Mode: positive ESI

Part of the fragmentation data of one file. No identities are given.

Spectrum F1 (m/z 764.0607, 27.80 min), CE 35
BEGIN PEAKS
476.813, 13
478.329, 92
479.332, 18
502.329, 100
503.332, 23
530.529, 19
548.540, 30
549.543, 10
575.503, 76
576.507, 23
623.941, 13
624.442, 9
635.941, 50
636.443, 37
636.945, 10
664.269, 11
710.479, 19
734.523, 8
END PEAKS

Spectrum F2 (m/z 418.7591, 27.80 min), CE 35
BEGIN PEAKS
184.073, 3
293.136, 6
317.178, 4
335.189, 6
341.179, 83
342.182, 17
343.195, 3
345.210, 3
359.189, 100
360.193, 20
377.200, 15
378.203, 3
382.206, 8
400.216, 5
409.754, 37
410.256, 9
END PEAKS

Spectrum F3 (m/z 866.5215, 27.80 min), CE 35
BEGIN PEAKS
502.328, 55
503.331, 5
527.207, 4
586.281, 45
587.284, 4
599.502, 16
761.442, 10
820.516, 100
821.519, 15
END PEAKS

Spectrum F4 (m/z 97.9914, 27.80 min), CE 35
BEGIN PEAKS
56.049, 2
56.965, 42
57.045, 11
70.065, 11
81.045, 3
97.991, 100
END PEAKS

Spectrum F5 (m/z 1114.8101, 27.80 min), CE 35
BEGIN PEAKS
478.328, 33
502.328, 40
575.502, 20
607.909, 15
608.410, 10
649.422, 10
736.029, 100
736.530, 90
737.031, 31
777.542, 28
778.043, 29
778.544, 11
837.482, 23
920.508, 19
969.730, 15
993.730, 12
1052.756, 12
1076.756, 11
END PEAKS

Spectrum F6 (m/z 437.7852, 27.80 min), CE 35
BEGIN PEAKS
343.194, 8
367.195, 4
369.210, 100
370.213, 21
END PEAKS

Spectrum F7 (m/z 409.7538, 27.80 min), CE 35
BEGIN PEAKS
317.179, 3
319.194, 3
335.189, 4
341.179, 100
342.182, 20
343.194, 13
359.189, 18
360.193, 3
382.205, 9
END PEAKS

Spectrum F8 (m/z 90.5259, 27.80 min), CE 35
BEGIN PEAKS
72.081, 100
79.018, 8
88.004, 17
88.023, 44
END PEAKS

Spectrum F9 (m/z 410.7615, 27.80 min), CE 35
BEGIN PEAKS
319.194, 100
320.197, 18
337.205, 78
338.208, 14
343.194, 3
345.210, 3
360.221, 15
END PEAKS

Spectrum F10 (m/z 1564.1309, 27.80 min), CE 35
BEGIN PEAKS
782.570, 100
783.573, 19
796.585, 11
965.636, 4
END PEAKS

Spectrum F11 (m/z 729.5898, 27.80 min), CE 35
BEGIN PEAKS
369.351, 24
392.292, 21
393.295, 8
478.329, 53
479.333, 14
502.329, 70
503.332, 31
575.503, 13
588.539, 11
605.489, 18
642.353, 9
643.356, 26
669.500, 14
670.505, 8
699.398, 81
700.402, 33
711.580, 100
712.582, 28
END PEAKS

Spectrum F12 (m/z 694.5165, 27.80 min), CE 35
BEGIN PEAKS
280.262, 4
448.781, 16
449.283, 6
474.466, 33
475.469, 10
492.477, 72
493.480, 20
569.509, 4
570.513, 4
635.443, 4
664.980, 100
665.481, 75
665.982, 21
END PEAKS

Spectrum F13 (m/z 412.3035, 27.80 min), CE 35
BEGIN PEAKS
240.031, 4
262.253, 5
301.141, 5
317.179, 7
319.194, 8
321.210, 7
337.205, 5
339.221, 7
345.210, 3
382.767, 5
391.781, 10
392.282, 10
392.782, 6
397.298, 5
403.298, 100
403.800, 46
404.302, 11
412.302, 5
END PEAKS

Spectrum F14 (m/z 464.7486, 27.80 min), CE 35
BEGIN PEAKS
330.137, 9
337.162, 14
338.165, 26
351.978, 59
369.989, 34
378.197, 10
405.240, 7
405.276, 14
425.152, 60
426.156, 8
441.746, 77
442.248, 31
442.749, 7
443.163, 100
444.166, 18
451.168, 12
462.259, 10
464.748, 7
END PEAKS

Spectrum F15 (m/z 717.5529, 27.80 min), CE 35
BEGIN PEAKS
291.232, 5
349.198, 8
369.351, 10
447.258, 10
448.262, 6
503.305, 11
504.309, 5
573.399, 75
574.402, 40
575.404, 5
575.498, 17
576.503, 16
577.518, 28
594.523, 6
658.484, 6
699.541, 100
700.544, 34
717.547, 87
END PEAKS

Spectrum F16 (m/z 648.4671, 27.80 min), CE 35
BEGIN PEAKS
261.220, 4
305.246, 17
349.273, 9
362.174, 7
478.328, 100
491.284, 19
502.328, 78
509.302, 12
521.302, 47
543.388, 3
575.502, 11
587.415, 5
631.441, 92
632.445, 23
END PEAKS

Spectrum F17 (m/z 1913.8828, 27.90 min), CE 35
BEGIN PEAKS
1156.326, 9
1156.826, 23
1157.327, 20
1157.828, 9
1535.117, 14
1535.612, 64
1536.109, 100
1536.608, 71
1537.106, 31
1537.605, 3
END PEAKS

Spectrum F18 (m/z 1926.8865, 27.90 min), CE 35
BEGIN PEAKS
1156.325, 9
1156.826, 12
1157.327, 8
1168.325, 8
1168.826, 16
1169.328, 15
1169.831, 8
1170.337, 6
1535.110, 12
1535.610, 22
1536.110, 21
1536.611, 12
1547.111, 24
1547.609, 80
1548.109, 100
1548.610, 79
1549.113, 54
1549.611, 12
END PEAKS

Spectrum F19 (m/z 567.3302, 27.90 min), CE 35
BEGIN PEAKS
189.043, 13
233.070, 44
277.096, 49
303.112, 15
321.121, 20
425.215, 12
426.218, 21
441.321, 28
456.339, 16
457.343, 11
466.249, 20
474.349, 14
475.352, 12
476.365, 43
479.268, 16
492.480, 11
523.294, 100
549.338, 17
END PEAKS

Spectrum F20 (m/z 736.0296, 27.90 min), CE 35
BEGIN PEAKS
448.781, 21
474.466, 17
478.328, 87
479.332, 20
492.477, 28
502.328, 98
503.331, 23
575.503, 77
576.506, 27
578.372, 13
595.909, 26
596.411, 17
607.909, 100
608.411, 71
608.912, 22
654.416, 17
706.493, 17
706.994, 17
END PEAKS

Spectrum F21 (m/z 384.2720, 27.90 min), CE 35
BEGIN PEAKS
184.073, 11
198.968, 4
216.978, 3
221.984, 4
258.041, 4
262.253, 6
264.268, 8
281.057, 6
325.274, 11
354.735, 4
367.336, 5
369.267, 4
375.267, 100
375.769, 42
376.270, 8
END PEAKS

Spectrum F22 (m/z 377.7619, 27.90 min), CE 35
BEGIN PEAKS
184.073, 8
277.111, 21
295.122, 9
336.221, 5
337.205, 10
355.215, 11
357.249, 100
357.750, 39
358.251, 7
377.763, 13
END PEAKS

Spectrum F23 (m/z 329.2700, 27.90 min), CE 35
BEGIN PEAKS
184.073, 100
185.077, 5
228.232, 3
236.237, 38
237.241, 6
256.263, 9
264.268, 18
265.272, 3
283.263, 12
294.231, 4
301.239, 6
308.246, 5
END PEAKS

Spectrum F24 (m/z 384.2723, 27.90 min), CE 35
BEGIN PEAKS
184.073, 8
240.031, 4
262.253, 5
264.268, 3
325.273, 4
354.735, 6
369.267, 4
375.267, 100
375.768, 40
376.270, 7
384.272, 3
END PEAKS

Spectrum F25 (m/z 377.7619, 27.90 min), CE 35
BEGIN PEAKS
336.221, 6
337.205, 6
355.214, 5
357.249, 100
357.750, 40
358.251, 6
366.255, 4
377.762, 17
END PEAKS

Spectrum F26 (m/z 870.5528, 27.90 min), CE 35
BEGIN PEAKS
502.329, 19
503.332, 3
504.344, 4
506.360, 44
507.363, 6
527.208, 4
586.281, 43
587.284, 7
588.295, 3
590.312, 8
603.534, 17
765.473, 8
823.535, 5
824.547, 100
825.550, 19
END PEAKS

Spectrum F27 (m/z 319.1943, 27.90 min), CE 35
BEGIN PEAKS
97.967, 15
105.001, 13
110.975, 19
119.016, 11
128.986, 9
137.027, 10
151.043, 9
171.032, 7
185.048, 7
193.090, 5
199.064, 7
204.067, 6
239.095, 10
240.103, 5
263.132, 6
280.134, 6
281.142, 11
319.194, 100
END PEAKS

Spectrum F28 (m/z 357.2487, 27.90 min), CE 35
BEGIN PEAKS
184.073, 10
327.712, 3
348.243, 100
348.745, 37
349.246, 6
357.249, 15
END PEAKS

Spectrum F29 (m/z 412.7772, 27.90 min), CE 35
BEGIN PEAKS
319.194, 100
320.198, 19
321.211, 11
337.205, 74
338.208, 14
339.221, 13
347.226, 4
360.220, 9
403.298, 6
403.799, 3
404.305, 3
END PEAKS

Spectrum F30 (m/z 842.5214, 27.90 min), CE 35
BEGIN PEAKS
478.328, 45
479.331, 5
502.328, 20
527.207, 3
562.281, 9
575.502, 17
586.281, 47
587.284, 5
737.442, 7
796.516, 100
797.519, 17
END PEAKS

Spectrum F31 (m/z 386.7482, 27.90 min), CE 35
BEGIN PEAKS
357.249, 14
357.751, 5
365.738, 3
366.235, 62
366.736, 31
367.234, 20
368.339, 5
375.241, 100
375.741, 46
376.239, 34
386.748, 26
END PEAKS

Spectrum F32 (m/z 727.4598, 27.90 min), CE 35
BEGIN PEAKS
271.150, 1
287.145, 1
331.172, 1
375.198, 1
391.192, 1
435.219, 1
463.250, 3
479.245, 1
507.277, 1
601.318, 2
641.350, 11
655.366, 1
667.486, 1
668.497, 6
727.459, 100
END PEAKS

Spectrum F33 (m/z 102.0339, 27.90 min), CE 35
BEGIN PEAKS
60.044, 100
60.081, 12
79.018, 9
88.023, 49
97.028, 12
100.033, 6
102.034, 30
END PEAKS

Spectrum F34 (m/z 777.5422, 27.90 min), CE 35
BEGIN PEAKS
478.328, 100
479.332, 22
490.294, 7
502.260, 5
502.328, 97
503.332, 23
509.301, 5
521.302, 10
575.503, 31
576.506, 10
595.469, 5
637.422, 18
637.923, 13
649.422, 76
649.923, 59
650.425, 18
664.268, 5
719.461, 10
END PEAKS

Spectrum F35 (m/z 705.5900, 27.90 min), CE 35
BEGIN PEAKS
247.204, 26
265.162, 12
291.230, 100
292.234, 11
299.183, 14
309.189, 16
335.256, 41
353.215, 13
478.328, 19
492.476, 14
575.503, 13
579.336, 48
580.341, 12
617.425, 21
661.451, 44
662.455, 22
687.578, 50
688.583, 11
END PEAKS

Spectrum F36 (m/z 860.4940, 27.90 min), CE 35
BEGIN PEAKS
285.998, 25
478.329, 82
479.332, 11
499.175, 6
502.329, 100
503.332, 13
534.248, 17
552.259, 21
558.248, 66
559.252, 9
575.503, 7
633.438, 9
705.386, 4
718.394, 13
814.488, 29
815.490, 12
816.504, 56
817.507, 12
END PEAKS

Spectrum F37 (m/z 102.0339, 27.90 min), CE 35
BEGIN PEAKS
60.044, 100
60.081, 12
70.013, 23
79.018, 95
88.023, 46
91.027, 4
102.034, 16
END PEAKS

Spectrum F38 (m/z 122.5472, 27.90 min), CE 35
BEGIN PEAKS
79.054, 13
81.045, 18
81.070, 10
82.014, 27
94.073, 10
95.049, 4
95.060, 6
95.085, 7
97.991, 28
100.024, 32
102.034, 4
104.071, 100
105.033, 12
105.070, 6
116.002, 5
118.035, 8
END PEAKS

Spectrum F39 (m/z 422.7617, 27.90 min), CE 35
BEGIN PEAKS
341.179, 100
342.182, 19
343.194, 32
344.198, 6
365.179, 3
367.194, 24
368.198, 5
369.210, 4
413.757, 4
END PEAKS

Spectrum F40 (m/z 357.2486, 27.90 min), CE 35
BEGIN PEAKS
178.231, 9
184.073, 100
235.064, 15
237.079, 8
253.074, 19
255.090, 35
264.269, 23
284.295, 7
287.007, 15
311.294, 22
317.179, 20
335.116, 48
335.189, 34
339.290, 8
348.243, 93
348.745, 35
353.127, 61
357.248, 11
END PEAKS

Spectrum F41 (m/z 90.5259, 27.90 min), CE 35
BEGIN PEAKS
60.044, 4
72.081, 100
88.023, 19
END PEAKS

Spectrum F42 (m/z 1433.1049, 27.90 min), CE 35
BEGIN PEAKS
675.544, 50
676.547, 12
758.570, 100
759.573, 20
772.585, 8
941.635, 80
942.638, 30
END PEAKS

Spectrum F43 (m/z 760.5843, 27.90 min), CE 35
BEGIN PEAKS
416.185, 18
444.217, 55
445.220, 36
503.291, 38
504.294, 28
547.331, 20
617.424, 100
618.429, 16
624.404, 21
625.409, 40
635.536, 30
636.539, 48
637.479, 27
654.416, 36
655.419, 64
700.422, 59
701.425, 96
743.565, 44
END PEAKS

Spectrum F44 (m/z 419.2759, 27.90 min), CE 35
BEGIN PEAKS
163.014, 3
293.135, 20
375.198, 4
398.762, 100
399.263, 67
399.764, 19
419.277, 11
END PEAKS

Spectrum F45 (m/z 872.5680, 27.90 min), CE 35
BEGIN PEAKS
504.343, 17
506.358, 44
507.362, 6
529.222, 3
588.295, 41
589.299, 4
590.311, 8
605.548, 16
767.486, 6
804.550, 5
813.573, 8
825.550, 12
826.562, 100
827.565, 11
END PEAKS

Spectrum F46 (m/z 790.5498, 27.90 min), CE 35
BEGIN PEAKS
478.329, 56
479.332, 15
502.260, 5
502.329, 100
503.333, 27
504.344, 53
505.348, 13
575.502, 17
576.506, 6
601.518, 15
602.521, 6
649.422, 23
649.924, 19
650.428, 20
650.930, 12
662.429, 28
662.932, 19
663.433, 9
END PEAKS

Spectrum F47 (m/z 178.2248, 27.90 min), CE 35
BEGIN PEAKS
81.070, 5
95.085, 6
119.086, 6
121.101, 6
132.081, 5
133.101, 6
135.117, 4
137.082, 27
137.923, 5
137.964, 12
137.985, 6
150.091, 7
154.941, 6
155.000, 14
155.933, 4
155.975, 100
161.132, 22
172.952, 9
END PEAKS

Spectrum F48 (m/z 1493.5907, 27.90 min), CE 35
BEGIN PEAKS
478.329, 9
502.329, 13
736.030, 25
736.532, 22
737.034, 7
777.543, 17
778.045, 15
1076.756, 8
1114.812, 59
1115.313, 100
1115.814, 70
1116.315, 21
1156.325, 28
1156.826, 48
1157.327, 35
1157.828, 10
1457.039, 12
1458.041, 9
END PEAKS

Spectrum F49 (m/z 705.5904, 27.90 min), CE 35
BEGIN PEAKS
247.206, 11
291.232, 41
335.258, 20
478.329, 43
492.477, 21
502.328, 20
522.321, 100
523.325, 21
575.503, 31
579.337, 16
646.311, 32
647.306, 14
659.490, 37
660.495, 14
661.451, 30
662.453, 11
687.579, 55
688.584, 20
END PEAKS

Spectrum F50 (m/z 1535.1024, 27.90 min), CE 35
BEGIN PEAKS
478.329, 11
502.329, 14
649.423, 5
772.585, 6
777.543, 20
778.045, 21
778.545, 12
796.516, 10
820.517, 6
1028.706, 9
1052.757, 11
1053.760, 7
1076.757, 12
1077.760, 7
1156.325, 47
1156.826, 100
1157.327, 84
1157.828, 34
END PEAKS

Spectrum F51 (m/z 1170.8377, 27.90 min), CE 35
BEGIN PEAKS
478.329, 60
502.329, 100
503.333, 30
506.361, 26
649.423, 26
649.925, 22
777.543, 38
778.044, 42
791.557, 57
792.059, 64
792.562, 53
793.065, 23
796.516, 30
1042.720, 34
1043.223, 30
1076.757, 29
1077.760, 22
1080.787, 32
END PEAKS

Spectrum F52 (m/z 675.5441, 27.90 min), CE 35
BEGIN PEAKS
478.329, 27
502.328, 11
504.345, 64
505.349, 20
506.360, 60
507.364, 10
526.330, 22
528.346, 10
533.303, 21
533.805, 18
534.310, 42
534.811, 13
550.330, 10
552.476, 10
629.446, 10
652.873, 13
657.533, 100
658.537, 27
END PEAKS

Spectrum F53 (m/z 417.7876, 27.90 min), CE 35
BEGIN PEAKS
263.237, 4
319.194, 4
334.170, 6
341.179, 8
343.194, 100
344.198, 21
345.211, 9
346.974, 5
359.190, 5
361.204, 3
369.210, 6
371.225, 60
372.229, 12
384.221, 4
399.325, 3
END PEAKS

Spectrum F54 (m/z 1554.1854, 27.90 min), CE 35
BEGIN PEAKS
502.329, 7
758.570, 78
759.573, 59
760.578, 6
772.584, 19
773.587, 15
782.569, 13
783.573, 7
786.601, 6
787.604, 7
796.623, 95
797.532, 6
797.625, 100
811.644, 9
941.632, 7
942.634, 6
1175.845, 6
1496.103, 7
END PEAKS

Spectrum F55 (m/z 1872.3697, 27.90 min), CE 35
BEGIN PEAKS
1114.812, 10
1115.313, 21
1115.815, 14
1116.316, 6
1156.325, 8
1156.826, 19
1157.327, 13
1157.828, 5
1493.601, 21
1494.097, 87
1494.596, 100
1495.095, 63
1495.593, 21
1535.113, 8
1535.609, 33
1536.108, 39
1536.608, 25
1537.106, 8
END PEAKS

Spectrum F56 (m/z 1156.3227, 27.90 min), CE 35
BEGIN PEAKS
478.327, 78
502.328, 94
503.331, 23
575.502, 29
649.421, 33
649.923, 32
777.542, 75
778.043, 100
778.544, 42
796.515, 46
920.508, 26
1028.204, 38
1028.705, 54
1029.207, 31
1052.756, 54
1053.760, 32
1076.756, 48
1077.760, 30
END PEAKS

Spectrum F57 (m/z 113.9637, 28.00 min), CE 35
BEGIN PEAKS
68.049, 4
70.065, 1
72.044, 1
72.081, 1
72.937, 5
86.060, 2
86.071, 4
91.001, 1
96.044, 2
96.081, 2
102.010, 1
113.964, 100
END PEAKS

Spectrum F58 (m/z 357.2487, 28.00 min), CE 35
BEGIN PEAKS
184.073, 74
185.077, 4
235.064, 8
253.074, 5
262.253, 7
264.269, 16
265.272, 4
297.242, 10
297.278, 12
311.294, 24
312.298, 6
317.179, 12
335.189, 16
339.268, 6
348.243, 100
348.745, 41
349.246, 7
357.248, 25
END PEAKS

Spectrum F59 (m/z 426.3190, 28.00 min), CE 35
BEGIN PEAKS
162.946, 4
180.957, 6
184.073, 5
240.030, 7
264.268, 10
343.194, 4
344.198, 4
345.208, 14
347.226, 5
396.782, 10
397.284, 4
406.303, 7
411.314, 4
416.306, 4
416.807, 5
417.314, 100
417.815, 46
418.318, 9
END PEAKS

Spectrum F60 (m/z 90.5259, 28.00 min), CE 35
BEGIN PEAKS
56.965, 5
60.044, 15
70.013, 3
72.081, 74
79.018, 37
88.004, 20
88.023, 100
END PEAKS
